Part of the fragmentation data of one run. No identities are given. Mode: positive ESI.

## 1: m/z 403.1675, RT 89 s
Ion m/z, Relative
102.0593, 8.6
110.0791, 6.7
116.0754, 10.0
130.0902, 8.4
134.1003, 100.0
135.1020, 14.3
138.0639, 6.5
145.0378, 6.8
156.0869, 7.4
161.1385, 7.8
165.0117, 6.8
165.0975, 7.1
187.1061, 7.1
197.1297, 9.9
198.1281, 6.7
210.0734, 11.9
212.1005, 6.5
230.0933, 9.3
241.0487, 6.5
247.0954, 6.5
262.9742, 6.9
309.8772, 7.1

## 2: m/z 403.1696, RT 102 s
Ion m/z, Relative
84.0918, 6.1
134.0986, 100.0
135.1039, 22.6
147.0290, 7.0
160.0361, 6.2
172.0298, 6.3
196.0838, 7.0
197.1285, 14.0
219.0943, 6.1
259.1446, 6.6
265.9868, 5.8
268.8785, 5.9
284.8669, 7.2
285.2218, 6.9
300.1639, 7.4
301.0187, 7.8
312.8293, 5.9
328.8406, 7.4
336.1008, 6.2
347.1546, 6.8
354.8851, 7.2
387.0025, 6.6

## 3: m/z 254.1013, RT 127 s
Ion m/z, Relative
91.0608, 7.9
93.0787, 6.6
104.9630, 5.6
105.0646, 5.9
109.0452, 6.7
115.0565, 8.7
121.0703, 5.8
132.0383, 6.9
146.0962, 10.1
160.0935, 6.3
173.0424, 6.5
174.9870, 6.2
176.8952, 6.2
180.0131, 6.4
180.9233, 11.1
198.9342, 12.4
200.9428, 6.6
203.9447, 7.8
215.0573, 6.3
234.9514, 100.0
235.9513, 8.4
236.9522, 11.8

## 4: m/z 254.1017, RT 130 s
Ion m/z, Relative
79.0582, 7.5
85.0353, 8.9
98.1015, 6.4
102.9766, 9.7
107.0937, 7.1
122.9527, 5.9
139.0089, 9.3
152.9516, 6.4
164.0249, 6.2
174.9750, 11.6
177.9111, 7.4
184.9726, 8.7
195.0979, 6.0
198.9252, 27.1
199.9133, 6.7
199.9365, 10.0
216.9269, 8.3
216.9482, 7.9
218.9384, 11.9
234.9507, 100.0
235.9490, 15.2
236.9494, 8.8

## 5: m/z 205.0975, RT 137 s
Ion m/z, Relative
91.0586, 30.3
105.0756, 3.9
107.0548, 4.2
115.0579, 59.9
116.0620, 10.7
117.0635, 26.2
118.0702, 100.0
120.9938, 5.1
128.9139, 4.1
130.0689, 21.2
131.0768, 12.1
132.0831, 23.0
142.0677, 18.4
143.0755, 77.6
143.1275, 4.6
144.0832, 33.9
145.0657, 7.8
146.0640, 25.0
155.0650, 4.0
170.0604, 6.6
174.9855, 16.4
194.9148, 4.2

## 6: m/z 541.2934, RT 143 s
Ion m/z, Relative
116.0759, 9.5
119.0808, 7.5
130.0962, 8.4
138.0577, 8.2
139.0888, 16.0
147.0792, 8.9
151.0846, 7.7
162.1047, 8.0
165.1049, 18.5
183.1165, 19.7
203.0739, 9.9
208.1156, 8.6
209.0953, 16.8
211.1054, 14.7
213.1241, 100.0
214.1255, 11.8
226.1200, 8.4
237.1290, 8.9
267.1318, 7.9
311.1719, 17.5
312.1570, 13.4
329.1855, 13.3

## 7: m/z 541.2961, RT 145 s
Ion m/z, Relative
116.0756, 17.7
139.0892, 21.8
165.1048, 14.9
166.1123, 9.1
171.1137, 7.6
181.0998, 14.1
183.1190, 18.0
184.1145, 10.1
185.0879, 7.7
209.0967, 12.9
210.0988, 9.9
213.0881, 12.6
213.1226, 100.0
230.1132, 11.9
267.0954, 9.4
312.1546, 22.8
313.1501, 11.6
323.0636, 8.7
323.1658, 14.4
329.1779, 13.2
364.1578, 7.9
541.2912, 18.6

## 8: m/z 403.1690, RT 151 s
Ion m/z, Relative
84.0845, 5.4
130.0727, 4.6
134.0992, 100.0
135.1014, 10.4
136.0823, 11.2
138.0641, 5.2
148.0496, 4.4
150.0635, 4.3
154.0563, 4.8
156.0791, 5.3
158.0946, 5.4
163.0853, 5.7
164.0791, 5.9
179.1161, 4.3
185.0959, 5.9
197.1299, 9.0
217.1203, 5.9
217.1418, 4.7
229.0467, 6.7
241.1235, 5.4
242.1188, 8.9
247.0546, 4.4

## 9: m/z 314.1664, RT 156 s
Ion m/z, Relative
84.0536, 12.3
86.1005, 27.8
104.0581, 20.3
110.0746, 94.9
124.1164, 15.3
129.1030, 16.2
136.0780, 28.2
151.0904, 18.5
156.0789, 100.0
172.1178, 42.7
178.0716, 13.9
185.1677, 13.9
198.1201, 18.5
215.1376, 20.5
217.1380, 22.2
220.1252, 15.7
221.1016, 19.3
248.1197, 15.7
249.0960, 28.8
250.0969, 12.5
266.1252, 12.6
267.1097, 42.1

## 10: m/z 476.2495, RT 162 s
Ion m/z, Relative
84.0848, 13.1
104.0557, 11.4
110.0766, 7.9
130.0545, 29.8
134.1010, 9.8
143.0508, 9.8
147.0788, 35.6
156.0774, 7.2
158.1008, 28.1
164.1118, 8.6
175.0596, 7.5
178.0763, 8.5
197.0956, 7.5
203.1218, 100.0
204.1176, 15.6
205.1221, 12.9
229.0885, 8.2
231.1133, 23.3
246.1475, 19.4
284.1519, 8.1
297.0647, 8.4
311.0914, 7.1

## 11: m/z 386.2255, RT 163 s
Ion m/z, Relative
86.1013, 26.9
110.0761, 43.5
130.0865, 12.8
134.0985, 100.0
135.1042, 21.7
136.0703, 14.5
141.1044, 12.9
143.1215, 17.9
156.0765, 29.9
157.1372, 13.9
158.0940, 21.0
162.0541, 11.7
171.1153, 31.2
175.1234, 28.1
195.1155, 11.8
197.1298, 55.5
201.1250, 12.1
205.0891, 14.7
219.1161, 12.9
242.1579, 16.4
272.1305, 12.6
357.1812, 15.3

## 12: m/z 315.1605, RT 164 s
Ion m/z, Relative
110.0750, 88.5
116.0736, 53.7
130.0706, 15.6
136.0786, 24.0
152.0716, 26.1
159.0680, 30.7
165.0806, 17.5
167.0940, 29.8
170.0633, 19.6
170.0825, 18.6
175.1205, 15.8
176.0874, 18.0
178.0617, 36.7
193.1161, 15.4
195.0879, 17.0
216.1229, 100.0
222.0884, 33.7
223.1574, 17.5
239.1124, 24.0
263.1126, 32.3
285.0939, 20.0
297.1402, 26.3

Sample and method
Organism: Mus musculus
Mass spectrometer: maXis 4G
Run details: extract: methanol-water (7:3); treatment: vehicle; material: feces; time: time point 3
Title: Bile acids gavage experiment
Keywords: bile acids, mice
